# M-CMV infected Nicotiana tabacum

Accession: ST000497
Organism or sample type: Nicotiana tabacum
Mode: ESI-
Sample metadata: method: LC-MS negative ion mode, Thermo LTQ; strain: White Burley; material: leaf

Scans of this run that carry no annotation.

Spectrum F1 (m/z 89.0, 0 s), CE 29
m/z        Rel. Int.
88.7       100
71.0       1

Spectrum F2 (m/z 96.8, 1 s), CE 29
m/z        Rel. Int.
96.7       100
52.6       4

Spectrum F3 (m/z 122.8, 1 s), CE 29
m/z        Rel. Int.
122.8      100
104.8      11
59.2       9
90.6       8
93.8       6
94.8       6
59.9       5
82.9       4
104.0      4
102.0      3
103.1      2

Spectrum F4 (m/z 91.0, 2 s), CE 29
m/z        Rel. Int.
91.0       100
88.9       1

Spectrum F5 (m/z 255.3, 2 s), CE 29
m/z        Rel. Int.
255.2      100
237.1      34
225.8      11
238.1      9
211.2      8
212.0      8
241.0      6
196.1      5
171.0      5
124.9      5
214.0      4
195.0      4
170.2      4
223.1      3
228.0      3
155.2      3
165.0      3
167.9      3
114.8      2
179.2      2
246.7      2
140.9      2
207.7      2

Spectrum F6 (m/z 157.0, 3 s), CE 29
m/z        Rel. Int.
157.0      100
138.9      5
112.9      3
111.8      1
111.0      1
138.0      1
114.0      1

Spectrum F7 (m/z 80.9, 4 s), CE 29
m/z        Rel. Int.
80.7       100

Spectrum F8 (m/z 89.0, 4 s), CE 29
m/z        Rel. Int.
88.7       100
87.7       4

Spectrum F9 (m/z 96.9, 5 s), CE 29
m/z        Rel. Int.
96.7       100
52.6       3

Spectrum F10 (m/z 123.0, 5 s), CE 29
m/z        Rel. Int.
122.9      100
105.0      12
105.7      5
59.8       5
93.2       5
103.8      5
77.7       4
61.9       3

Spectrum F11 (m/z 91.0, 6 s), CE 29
m/z        Rel. Int.
90.7       100
88.7       1
73.0       1

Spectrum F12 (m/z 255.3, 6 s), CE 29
m/z        Rel. Int.
255.3      100
237.2      78
236.4      15
211.3      9
226.6      7
171.1      5
194.9      4
243.4      3
231.0      3
209.1      3
228.9      3
227.8      2
238.3      2
153.1      2
234.3      2
212.2      2

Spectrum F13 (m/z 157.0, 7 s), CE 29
m/z        Rel. Int.
156.9      100
112.8      6
139.0      5
111.0      1
114.0      1

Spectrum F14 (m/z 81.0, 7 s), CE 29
m/z        Rel. Int.
80.7       100

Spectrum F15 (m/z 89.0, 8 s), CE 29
m/z        Rel. Int.
88.8       100
70.9       1
57.1       1

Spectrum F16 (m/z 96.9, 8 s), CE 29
m/z        Rel. Int.
96.7       100
52.7       5

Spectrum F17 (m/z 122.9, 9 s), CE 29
m/z        Rel. Int.
122.8      100
103.8      12
58.7       7
59.7       6
104.7      4
77.7       4
105.7      4
95.1       3
108.0      1
101.0      1

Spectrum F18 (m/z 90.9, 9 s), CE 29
m/z        Rel. Int.
90.7       100
89.0       1
59.9       1

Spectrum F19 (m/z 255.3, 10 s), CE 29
m/z        Rel. Int.
255.3      100
237.1      32
210.8      19
227.1      10
192.1      9
193.0      9
234.4      7
222.0      7
134.9      6
238.1      5
114.9      4
170.9      3
104.9      3
198.0      3
182.9      3
149.1      3
197.1      2
125.1      2
223.1      2

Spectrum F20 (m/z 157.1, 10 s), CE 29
m/z        Rel. Int.
157.0      100
112.9      4
138.9      3
111.8      1
110.9      1
137.9      1
139.9      1

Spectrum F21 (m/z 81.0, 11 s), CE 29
m/z        Rel. Int.
80.8       100

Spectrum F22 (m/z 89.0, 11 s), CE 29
m/z        Rel. Int.
88.8       100
88.0       8

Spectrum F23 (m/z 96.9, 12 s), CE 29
m/z        Rel. Int.
96.7       100
52.7       5
92.9       1

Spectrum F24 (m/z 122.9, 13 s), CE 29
m/z        Rel. Int.
122.9      100
104.0      9
58.8       9
78.8       7
104.8      7
59.8       4
88.9       2
77.9       2
108.0      1

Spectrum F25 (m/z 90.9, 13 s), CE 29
m/z        Rel. Int.
90.7       100
89.0       3
58.9       1
71.9       1

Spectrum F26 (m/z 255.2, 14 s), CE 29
m/z        Rel. Int.
255.2      100
237.2      37
211.4      14
238.0      14
236.5      8
213.7      7
197.8      6
195.1      6
222.1      5
232.8      4
210.6      4
171.1      3
166.0      3
212.3      3
245.3      2
89.0       2
223.2      2
234.4      2
141.2      2
224.1      1
176.3      1
154.9      1
191.8      1
251.8      1

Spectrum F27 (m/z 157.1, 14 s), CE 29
m/z        Rel. Int.
156.9      100
139.1      5
113.0      4
137.9      1
139.9      1

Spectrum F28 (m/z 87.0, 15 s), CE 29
m/z        Rel. Int.
86.7       100

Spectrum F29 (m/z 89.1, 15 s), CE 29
m/z        Rel. Int.
88.7       100
87.8       3

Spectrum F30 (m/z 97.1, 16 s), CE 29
m/z        Rel. Int.
96.7       100
52.7       4

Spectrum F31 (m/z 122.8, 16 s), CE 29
m/z        Rel. Int.
122.9      100
93.8       10
104.8      7
59.9       6
94.9       5
103.9      4
58.8       3
93.1       3
61.8       2
106.0      2
102.0      2
107.9      1

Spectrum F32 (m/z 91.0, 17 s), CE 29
m/z        Rel. Int.
90.8       100
88.6       1
60.0       1

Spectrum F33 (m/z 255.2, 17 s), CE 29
m/z        Rel. Int.
255.3      100
237.2      32
238.1      16
210.2      11
236.5      10
245.0      9
197.3      6
227.1      6
167.0      5
211.4      4
242.7      3
209.1      3
238.9      3
212.3      3
173.2      2
175.0      2
88.9       2
135.6      2
192.7      2
191.9      2
228.1      1
221.9      1

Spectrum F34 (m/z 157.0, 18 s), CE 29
m/z        Rel. Int.
156.9      100
112.9      3
138.9      3
110.9      2

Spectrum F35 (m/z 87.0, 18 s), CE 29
m/z        Rel. Int.
86.8       100
85.9       6

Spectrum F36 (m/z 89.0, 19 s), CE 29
m/z        Rel. Int.
88.9       100
88.3       20

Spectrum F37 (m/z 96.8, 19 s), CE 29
m/z        Rel. Int.
96.8       100
52.6       3

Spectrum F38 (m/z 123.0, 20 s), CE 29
m/z        Rel. Int.
122.8      100
104.7      18
59.6       11
58.5       5
94.9       3
77.8       3
103.2      3
61.7       3
92.8       3
96.0       1

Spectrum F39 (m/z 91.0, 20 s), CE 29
m/z        Rel. Int.
90.8       100
89.1       1
60.0       1

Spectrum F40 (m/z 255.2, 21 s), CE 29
m/z        Rel. Int.
255.3      100
237.1      94
211.3      41
226.4      13
126.9      8
238.0      7
212.1      6
244.9      5
179.1      5
138.9      4
191.1      4
238.9      4
197.3      3
223.9      3
185.3      3
207.8      3
171.1      3
168.1      2
229.9      2
227.4      2
